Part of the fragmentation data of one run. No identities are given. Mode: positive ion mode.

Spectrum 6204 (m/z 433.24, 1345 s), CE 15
intense, above 20% of base peak at m/z 63.58; 63.68; 66.77; 114.52; 233.18; 388.18; 388.20; 424.41; 433.24; 433.26.
moderate, 5-20% at m/z 55.30; 150.96; 182.13; 211.58; 266.61; 292.16; 292.19; 433.31.

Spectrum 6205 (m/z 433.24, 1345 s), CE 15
intense, above 20% of base peak at m/z 85.28; 100.47; 103.13; 115.14; 125.06; 137.07; 164.11; 165.09; 222.15; 223.15; 249.16; 387.19; 388.18; 389.18; 433.09; 433.24; 433.26; 433.26.

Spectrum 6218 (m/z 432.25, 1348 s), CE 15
intense, above 20% of base peak at m/z 52.31; 75.39; 79.41; 102.03; 103.12; 110.81; 136.11; 145.83; 159.70; 165.09; 222.15; 222.15; 387.20; 387.21; 388.18; 389.18; 432.25; 432.26.

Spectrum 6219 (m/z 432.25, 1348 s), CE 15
intense, above 20% of base peak at m/z 103.12; 125.07; 186.02; 222.15; 225.04; 249.16; 385.86; 387.19; 388.18; 389.17; 389.19; 432.21; 432.26; 432.38.
moderate, 5-20% at m/z 111.08; 118.46; 137.09; 387.86.

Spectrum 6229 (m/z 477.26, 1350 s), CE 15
intense, above 20% of base peak at m/z 294.17; 432.21; 433.21; 477.26.
moderate, 5-20% at m/z 51.16; 76.90; 112.08; 121.07; 145.10; 179.52; 207.03; 275.70; 276.16; 281.05; 334.20; 359.77; 414.20; 432.45.

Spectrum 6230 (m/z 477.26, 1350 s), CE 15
intense, above 20% of base peak at m/z 163.11; 207.03; 276.16; 278.48; 294.17; 324.42; 432.20; 432.21; 433.21; 445.56; 469.98; 477.27.
moderate, 5-20% at m/z 206.09; 220.11; 241.59; 248.17; 274.18; 296.48.

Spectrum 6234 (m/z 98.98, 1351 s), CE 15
intense, above 20% of base peak at m/z 51.19; 52.28; 55.38; 59.38; 60.07; 60.09; 62.68; 64.84; 66.49; 67.49; 72.91; 77.88; 79.82; 89.77; 90.91; 92.55; 96.15; 98.64.

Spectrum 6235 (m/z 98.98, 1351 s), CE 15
intense, above 20% of base peak at m/z 54.62; 58.60; 62.29; 80.08; 85.99.

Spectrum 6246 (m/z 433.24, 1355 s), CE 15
intense, above 20% of base peak at m/z 69.21; 78.99; 103.12; 139.42; 165.09; 194.12; 222.15; 271.62; 338.33; 354.71; 387.19; 388.17; 388.19; 388.20; 389.18; 433.23; 433.24; 433.26.

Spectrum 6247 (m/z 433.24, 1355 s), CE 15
intense, above 20% of base peak at m/z 91.05; 96.80; 121.10; 165.11; 200.05; 222.15; 222.15; 223.15; 259.04; 298.44; 313.21; 341.37; 380.68; 388.18; 388.19; 388.20; 389.18; 433.24.

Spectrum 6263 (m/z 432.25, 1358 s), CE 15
intense, above 20% of base peak at m/z 93.07; 165.10; 222.15; 387.19; 432.25.
moderate, 5-20% at m/z 61.16; 86.10; 86.93; 105.51; 112.08; 133.66; 169.12; 193.13; 214.08; 216.64; 318.76; 388.18; 417.39.

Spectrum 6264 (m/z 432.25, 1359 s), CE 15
intense, above 20% of base peak at m/z 222.15; 387.20; 388.18; 432.25.
moderate, 5-20% at m/z 80.44; 119.01; 119.09; 141.24; 193.13; 202.12; 249.16; 250.14; 250.16; 271.21; 329.12; 388.20; 389.19; 423.82.

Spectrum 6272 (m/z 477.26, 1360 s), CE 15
intense, above 20% of base peak at m/z 294.17; 432.20; 477.25; 477.26.
moderate, 5-20% at m/z 76.06; 77.14; 124.26; 158.26; 167.25; 180.65; 276.17; 308.19; 354.50; 415.20; 420.00; 434.21; 456.35; 464.30.

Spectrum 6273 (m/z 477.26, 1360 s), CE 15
intense, above 20% of base peak at m/z 432.20; 477.26.
moderate, 5-20% at m/z 89.08; 133.10; 155.12; 168.14; 191.11; 199.18; 208.03; 225.04; 248.17; 256.55; 266.18; 294.17; 295.18; 433.21; 437.95; 459.25.

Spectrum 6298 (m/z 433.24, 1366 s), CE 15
intense, above 20% of base peak at m/z 64.75; 77.06; 77.84; 79.31; 109.15; 117.09; 222.15; 222.15; 240.09; 246.28; 322.21; 374.52; 387.20; 389.20; 395.05; 409.37; 433.24; 433.26.

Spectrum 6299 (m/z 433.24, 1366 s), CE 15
intense, above 20% of base peak at m/z 388.18; 433.24.
moderate, 5-20% at m/z 86.10; 119.09; 136.11; 142.02; 151.11; 184.81; 222.15; 251.17; 323.54; 346.84; 359.02; 369.76; 371.87; 387.19; 387.20; 388.20.

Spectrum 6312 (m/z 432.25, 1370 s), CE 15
intense, above 20% of base peak at m/z 222.15; 249.16; 387.19; 388.18; 412.23; 432.25.
moderate, 5-20% at m/z 59.21; 100.08; 119.85; 138.69; 145.48; 165.09; 175.79; 201.01; 259.82; 312.22; 335.65; 355.55.

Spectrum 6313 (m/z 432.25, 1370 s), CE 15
intense, above 20% of base peak at m/z 136.11; 222.15; 387.19; 388.18; 389.18; 432.25.
moderate, 5-20% at m/z 86.10; 108.08; 137.10; 182.13; 236.80; 240.08; 256.79; 267.18; 370.17; 387.21; 388.20; 390.17.

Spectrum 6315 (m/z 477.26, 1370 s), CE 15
intense, above 20% of base peak at m/z 432.20; 432.21; 477.26.
moderate, 5-20% at m/z 123.97; 169.08; 183.59; 184.43; 228.63; 281.05; 284.03; 294.17; 310.86; 399.95; 400.63; 414.19; 430.02; 431.24; 433.20.

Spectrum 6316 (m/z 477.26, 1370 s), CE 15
intense, above 20% of base peak at m/z 94.20; 145.10; 191.11; 250.09; 280.24; 281.06; 294.17; 396.14; 432.21; 475.01; 477.26; 477.27.
moderate, 5-20% at m/z 138.09; 183.86; 252.92; 271.76; 459.25; 463.92.

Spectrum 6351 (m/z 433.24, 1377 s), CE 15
intense, above 20% of base peak at m/z 433.24; 433.26.
moderate, 5-20% at m/z 59.25; 83.10; 88.26; 120.37; 199.77; 218.92; 222.15; 222.60; 234.74; 249.09; 253.42; 387.20; 388.18; 388.18; 403.31; 419.87.

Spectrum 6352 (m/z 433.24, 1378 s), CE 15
intense, above 20% of base peak at m/z 103.12; 109.10; 118.03; 137.10; 165.09; 180.22; 222.15; 268.78; 331.84; 385.97; 387.20; 388.18; 388.20; 389.18; 390.19; 433.24; 433.25; 433.26.

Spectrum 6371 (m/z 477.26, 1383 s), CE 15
intense, above 20% of base peak at m/z 66.07; 67.95; 75.90; 121.10; 163.12; 294.17; 339.67; 345.15; 397.40; 418.19; 432.21; 434.20; 477.26; 477.27; 477.45.
moderate, 5-20% at m/z 186.45; 295.17; 296.76.

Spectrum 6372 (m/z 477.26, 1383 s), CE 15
intense, above 20% of base peak at m/z 294.17; 432.20; 477.26.
moderate, 5-20% at m/z 154.12; 188.76; 191.11; 266.18; 276.16; 294.16; 311.24; 329.23; 403.13; 414.18; 414.20; 418.20; 433.21; 463.94; 466.46.

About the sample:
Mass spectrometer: Waters SYNAPT G2-S
